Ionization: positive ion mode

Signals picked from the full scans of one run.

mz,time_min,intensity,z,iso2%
567.542,17.72,1.8e2,-,-
498.394,17.72,1.8e2,-,-
558.486,17.72,1.7e2,-,-
552.528,17.73,3.2e2,1,-
608.594,17.73,3.1e2,-,-
468.418,17.73,2.3e2,-,-
660.622,17.73,2.1e2,-,-
650.626,17.73,2.1e2,-,-
549.497,17.73,2.1e2,-,-
466.424,17.73,2.0e2,-,-
505.433,17.73,1.6e2,-,-
574.515,17.74,2.5e2,-,-
560.500,17.74,2.4e2,-,-
565.528,17.74,2.3e2,-,-
563.513,17.74,1.8e2,-,-
547.481,17.74,1.7e2,-,-
454.389,17.75,2.8e2,-,-
524.504,17.75,2.8e2,-,-
482.433,17.75,2.5e2,-,-
596.587,17.75,2.2e2,-,-
662.634,17.75,2.1e2,-,-
521.468,17.75,1.9e2,-,-
615.511,17.75,1.9e2,-,-
519.448,17.75,1.8e2,-,-
601.511,17.75,1.8e2,-,-
438.385,17.75,1.8e2,-,-
571.470,17.75,1.6e2,-,-
522.489,17.76,3.0e2,-,-
528.410,17.76,2.5e2,-,-
646.604,17.76,2.4e2,1,-
496.467,17.76,2.4e2,1,-
586.497,17.76,2.4e2,-,-
506.451,17.76,2.2e2,-,-
628.547,17.76,2.2e2,-,-
452.403,17.76,1.9e2,-,-
535.484,17.76,1.9e2,-,-
664.649,17.76,1.9e2,-,-
507.453,17.76,1.8e2,-,-
509.470,17.76,1.7e2,-,-
530.450,17.76,1.7e2,-,-
508.471,17.77,2.6e2,-,-
532.468,17.77,2.2e2,-,-
650.630,17.77,2.1e2,-,-
616.566,17.77,2.0e2,-,-
537.497,17.77,1.9e2,-,-
577.530,17.77,1.9e2,-,-
670.584,17.77,1.9e2,-,-
504.438,17.77,1.8e2,-,-
531.444,17.77,1.7e2,-,-
487.380,17.77,1.7e2,-,-
465.398,17.77,1.6e2,-,-
517.426,17.78,1.6e2,-,-
527.842,17.78,2.3e2,-,-
523.484,17.78,1.9e2,-,-
493.438,17.78,1.7e2,-,-
479.422,17.78,1.6e2,-,-
527.837,17.79,2.1e2,-,-
698.598,17.79,1.6e2,-,-
486.814,17.80,4.2e2,1,-
103.957,17.80,2.3e2,-,-
490.803,17.81,2.0e3,1,-
449.783,17.81,7.9e2,-,-
453.780,17.81,7.3e2,-,-
467.795,17.81,7.3e2,-,-
488.811,17.81,5.5e2,-,-
447.790,17.81,2.2e2,-,-
336.871,17.82,7.9e2,-,-
190.980,17.82,6.8e2,-,-
102.509,17.82,6.6e2,-,-
184.987,17.82,5.0e2,-,-
103.508,17.82,4.3e2,-,-
104.508,17.82,3.0e2,-,-
194.979,17.82,2.9e2,-,-
107.964,17.82,2.6e2,-,-
141.923,17.83,4.7e2,-,-
143.923,17.83,3.6e2,-,-
144.983,17.83,3.9e2,-,-
186.958,17.84,4.9e2,-,-
131.931,17.84,4.3e2,-,-
223.990,17.84,2.3e2,-,-
133.930,17.84,2.0e2,-,-
110.018,17.89,4.9e2,-,-
128.953,17.89,2.5e2,-,-
151.953,17.89,2.1e2,-,-
303.881,17.89,1.6e2,-,-
158.960,17.90,7.2e2,-,-
182.983,17.91,6.2e2,-,-
130.967,17.91,3.8e2,-,-
111.979,17.92,2.2e2,-,-
258.884,17.93,4.0e2,-,-
295.880,17.93,2.4e2,-,-
154.990,17.94,4.7e2,1,-
159.970,17.94,1.8e2,-,-
287.886,17.97,4.7e2,-,-
139.968,17.98,1.8e2,-,-
113.960,17.99,8.5e2,-,-
111.975,17.99,2.1e2,-,-
141.954,18.00,9.5e2,-,-
142.964,18.00,1.7e2,-,-
246.862,18.03,3.0e2,-,-
